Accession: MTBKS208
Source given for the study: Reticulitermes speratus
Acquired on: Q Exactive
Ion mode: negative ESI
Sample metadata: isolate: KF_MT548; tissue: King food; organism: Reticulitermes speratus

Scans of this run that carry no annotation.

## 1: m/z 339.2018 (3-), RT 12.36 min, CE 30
<peaks>
91.5770,30
93.4333,19
102.9476,107
103.9189,35
105.4857,24
132.9464,21
143.4597,24
146.9381,334
183.0117,26
190.9280,99
316.0514,26
339.2012,999
649.4631,25
813.6859,27
985.8011,30
</peaks>

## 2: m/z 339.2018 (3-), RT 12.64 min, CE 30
<peaks>
80.0261,31
90.9326,40
91.5717,37
91.5769,106
102.9481,178
146.9380,430
165.8106,39
181.5155,39
190.9288,175
339.2011,999
533.6008,38
544.4753,44
835.0140,50
</peaks>

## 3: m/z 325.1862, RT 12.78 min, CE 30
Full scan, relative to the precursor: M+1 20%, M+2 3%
<peaks>
103.9191,44
128.8769,44
134.9870,95
144.9422,49
178.9776,129
183.0110,49
190.9241,47
212.8778,60
250.9085,72
284.0138,49
325.1855,999
</peaks>

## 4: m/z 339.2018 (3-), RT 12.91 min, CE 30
<peaks>
71.1613,23
76.6727,21
90.9328,37
91.5742,86
97.3230,26
102.9480,136
120.3144,26
134.9227,31
146.9380,370
183.0116,47
190.9284,135
254.3510,27
263.8804,31
266.3632,25
311.8610,30
339.2013,999
509.7206,30
514.3215,34
521.2006,31
547.1349,30
789.0587,32
</peaks>

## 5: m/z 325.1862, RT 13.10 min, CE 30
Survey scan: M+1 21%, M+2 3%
<peaks>
59.0824,44
133.8729,51
134.9872,136
136.9088,88
145.9418,58
178.9219,64
178.9774,139
183.0119,66
210.9501,71
212.8778,72
250.9094,58
278.9874,65
294.3237,53
325.1859,999
</peaks>

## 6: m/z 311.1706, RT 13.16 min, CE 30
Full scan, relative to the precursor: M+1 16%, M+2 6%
<peaks>
103.9194,43
112.0375,64
115.9200,66
127.8896,43
141.8608,44
146.9599,74
158.9781,57
174.9562,194
183.0127,64
217.0023,45
311.1700,999
</peaks>

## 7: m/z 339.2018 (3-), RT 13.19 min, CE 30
<peaks>
76.6706,30
90.9324,48
91.5492,36
91.5765,101
101.7169,33
102.9477,119
132.3999,39
146.9380,448
190.9285,138
253.2931,40
263.1026,35
263.4458,40
336.3439,34
339.2013,999
461.8084,36
483.0801,45
562.1343,40
693.6931,48
</peaks>

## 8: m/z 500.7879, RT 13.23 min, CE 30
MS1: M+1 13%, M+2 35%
<peaks>
69.9487,809
91.0428,999
148.9709,829
178.1759,922
</peaks>

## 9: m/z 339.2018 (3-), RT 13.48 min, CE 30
<peaks>
90.9325,60
91.5730,61
93.6043,35
94.4671,31
102.9476,134
103.9191,47
146.9380,483
149.2852,32
190.9281,149
198.0407,36
259.6649,36
302.2471,36
339.2015,999
380.0162,35
</peaks>

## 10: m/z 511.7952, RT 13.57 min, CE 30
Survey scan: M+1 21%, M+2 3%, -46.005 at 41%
<peaks>
67.3909,195
80.2915,190
82.3739,182
87.3404,185
91.5746,999
146.9382,329
363.1572,263
445.0133,238
</peaks>

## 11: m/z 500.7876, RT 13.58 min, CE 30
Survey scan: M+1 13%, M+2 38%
<peaks>
64.1214,513
91.5718,556
91.5767,999
124.2667,565
180.7253,572
182.6615,466
197.0876,492
356.3911,570
</peaks>

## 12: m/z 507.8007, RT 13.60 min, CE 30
<peaks>
50.0895,250
84.5974,251
91.5715,282
91.5765,999
183.8465,352
</peaks>
